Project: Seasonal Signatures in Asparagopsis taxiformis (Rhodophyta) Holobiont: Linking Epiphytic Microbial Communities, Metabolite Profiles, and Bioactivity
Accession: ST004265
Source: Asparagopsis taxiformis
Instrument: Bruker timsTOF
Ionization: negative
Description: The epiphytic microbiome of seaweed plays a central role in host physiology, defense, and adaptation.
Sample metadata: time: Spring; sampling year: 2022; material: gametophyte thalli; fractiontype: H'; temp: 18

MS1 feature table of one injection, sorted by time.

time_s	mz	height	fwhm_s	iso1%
399	353.2335	3.9e3	10	-
399	299.2018	3.7e3	10	-
399	664.9764	2.9e3	5	-
399	480.9708	2.5e3	5	-
399	431.1714	2.0e3	7	-
399	115.0400	1.9e3	5	-
400	319.9950	5.2e3	8	-
400	662.9791	4.6e3	5	-
400	320.9936	3.8e3	5	-
400	337.1454	2.8e3	9	-
400	381.2284	2.7e3	18	-
400	318.9974	2.6e3	5	-
400	450.2894	2.2e3	5	-
400	561.0400	1.5e3	5	-
402	305.1402	5.2e3	6	-
402	350.2342	3.0e3	10	-
402	505.3019	1.1e3	8	-
403	339.2543	4.5e3	21	-
403	613.0095	3.5e3	5	-
403	615.0087	3.1e3	7	-
403	298.2388	2.6e3	5	-
403	463.0989	1.9e3	6	-
403	411.1047	1.8e3	5	-
404	585.2278	2.4e3	7	-
405	409.2263	3.0e3	8	-
405	753.3904	2.8e3	6	-
405	587.2263	1.9e3	7	-
405	339.2182	1.8e3	19	-
407	327.2542	6.0e3	9	-
407	433.1419	2.1e3	6	-
408	341.2700	5.6e3	9	-
408	767.4067	5.3e3	6	-
408	411.2752	3.1e3	14	-
408	363.2178	2.0e3	33	-
410	395.2437	4.8e3	8	-
410	323.1502	4.4e3	6	-
410	298.8401	3.4e3	8	-
410	296.8422	3.0e3	6	-
410	323.2228	2.8e3	6	-
410	425.2541	2.7e3	7	-
410	323.1689	1.6e3	16	-
410	347.2230	1.6e3	18	-
410	144.9649	1.5e3	29	-
412	305.2119	1.4e3	13	-
413	477.1145	5.6e3	8	-
413	594.9643	4.5e3	7	-
413	312.2553	2.3e3	7	-
415	237.1862	5.7e3	7	-
415	435.1431	3.9e3	10	-
415	535.2916	3.7e3	9	-
415	507.2579	3.1e3	9	-
415	531.0731	2.9e3	11	-
415	249.1860	2.8e3	9	-
415	457.1254	2.7e3	10	-
415	529.0755	2.7e3	11	-
415	393.1715	2.7e3	7	-
415	369.1721	2.4e3	10	-
415	287.2229	1.7e3	39	-
417	351.2212	5.9e3	9	-
417	424.7365	5.7e3	9	-
417	422.7385	5.6e3	9	-
417	285.2078	5.6e3	17	-
417	589.3237	2.5e3	9	-
419	322.0008	5.2e3	11	-
419	664.9943	3.8e3	7	-
419	301.2177	3.2e3	12	-
419	361.2383	3.0e3	12	-
419	666.9905	2.7e3	7	-
419	427.3070	2.4e3	19	-
419	279.1630	2.0e3	17	-
420	241.9477	5.8e3	9	-
420	326.2712	4.3e3	7	-
420	343.2858	3.2e3	7	-
420	285.2436	2.6e3	23	-
420	229.1809	1.6e3	24	-
420	379.2477	1.2e3	19	-
422	271.1711	5.2e3	7	-
422	217.1811	4.4e3	7	-
422	491.2653	3.1e3	9	-
422	299.2022	2.3e3	18	-
422	351.2542	2.0e3	7	-
422	329.2701	1.6e3	9	-
424	561.0404	5.7e3	7	-
424	320.9956	5.5e3	6	-
424	569.0288	5.2e3	7	-
424	445.2810	4.6e3	9	-
424	359.2215	2.4e3	11	-
426	315.2544	5.9e3	9	-
426	425.2677	4.9e3	7	-
426	277.1486	4.0e3	9	-
426	577.2670	2.7e3	7	-
426	483.2724	2.4e3	11	-
428	591.3388	5.7e3	5	-
428	491.1302	4.4e3	9	-
428	445.1257	3.7e3	9	-
428	819.4378	3.3e3	9	-
428	239.1648	2.2e3	11	-
428	661.3805	2.1e3	7	-
429	239.2021	4.5e3	7	-
429	352.2476	3.3e3	7	-
429	714.9281	2.4e3	9	-
429	251.2021	2.4e3	18	-
429	337.1849	1.5e3	11	-
431	385.2598	2.9e3	12	-
431	449.1586	2.7e3	11	-
431	383.1862	2.7e3	9	-
431	471.1409	2.2e3	9	-
431	383.2807	2.0e3	7	-
431	509.2734	1.9e3	9	-
431	475.3434	1.3e3	13	-
433	606.3583	3.4e3	6	-
433	235.1344	3.0e3	7	-
433	449.2547	2.4e3	11	-
433	236.1053	1.4e3	12	-
435	299.2231	5.6e3	10	-
435	335.2230	4.3e3	24	-
435	415.2262	2.2e3	25	-
437	323.2214	2.4e3	8	-
437	314.2423	1.5e3	12	-
438	457.3326	4.4e3	6	-
438	425.3279	4.2e3	9	-
438	491.2672	3.3e3	6	-
440	658.9585	5.9e3	7	-
440	656.9610	4.9e3	7	-
440	371.3170	3.5e3	10	-
440	383.2442	3.0e3	14	-
440	361.2378	2.1e3	7	-
440	631.3711	1.7e3	14	-
441	341.2336	2.7e3	8	-
441	473.3267	1.6e3	15	-
441	475.3425	1.3e3	10	-
442	363.2541	2.3e3	5	-
442	399.1547	1.3e3	11	-
444	461.1740	4.4e3	8	-
444	459.1751	4.4e3	8	-
444	435.1045	4.1e3	5	-
444	675.3575	2.5e3	13	-
445	352.2863	4.2e3	8	-
445	307.2284	3.7e3	8	-
445	463.1748	3.3e3	8	-
445	443.3166	3.3e3	6	-
445	503.2457	2.6e3	6	-
445	421.2048	2.3e3	8	-
445	485.1565	2.1e3	5	-
445	367.2485	1.7e3	16	-
446	401.3060	4.9e3	8	-
446	397.2026	2.9e3	11	-
446	311.2597	2.0e3	17	-
446	469.2814	1.9e3	23	-
446	397.1583	1.3e3	5	-
447	523.3123	5.3e3	8	-
447	323.2595	4.9e3	11	-
447	435.3122	2.3e3	6	-
447	417.2655	1.7e3	13	-
449	297.1868	6.1e3	8	-
449	377.2826	4.2e3	13	-
449	609.4011	3.9e3	10	47
449	513.3074	3.7e3	10	-
449	573.3288	3.0e3	12	-
449	447.1407	2.2e3	6	-
449	559.2905	2.0e3	7	-
450	343.2497	4.6e3	8	-
450	449.3275	3.2e3	8	-
450	583.3142	1.6e3	8	-
450	451.2708	1.4e3	10	-
450	353.2344	1.0e3	10	-
452	395.2032	4.9e3	6	-
452	253.2176	4.5e3	17	-
452	359.2259	4.2e3	6	-
452	525.2842	3.6e3	10	-
452	535.3129	2.6e3	11	-
452	485.3276	2.5e3	9	-
452	567.3180	2.4e3	6	-
452	403.2713	2.3e3	9	-
452	473.3276	2.2e3	38	-
452	447.3109	1.3e3	9	-
454	541.0996	3.7e3	9	-
454	416.3178	3.6e3	6	-
454	543.0983	1.7e3	13	-
454	539.1016	1.6e3	14	-
455	184.1474	4.3e3	8	-
457	379.1685	4.9e3	8	-
457	399.1524	2.4e3	8	-
457	401.1501	2.4e3	8	-
457	491.3206	1.8e3	8	-
458	377.1703	5.1e3	8	-
458	595.4948	5.0e3	6	-
458	309.2440	4.2e3	16	-
458	365.2318	4.1e3	9	-
458	327.2547	3.3e3	20	-
458	419.1515	2.5e3	57	-
458	461.1196	1.7e3	6	-
460	617.4774	5.4e3	6	-
460	379.2473	5.2e3	9	-
460	487.3061	3.8e3	16	-
460	627.5398	3.0e3	8	-
460	397.1692	2.8e3	8	-
460	353.2161	2.5e3	19	-
460	355.2030	2.4e3	17	-
460	419.2402	2.4e3	8	-
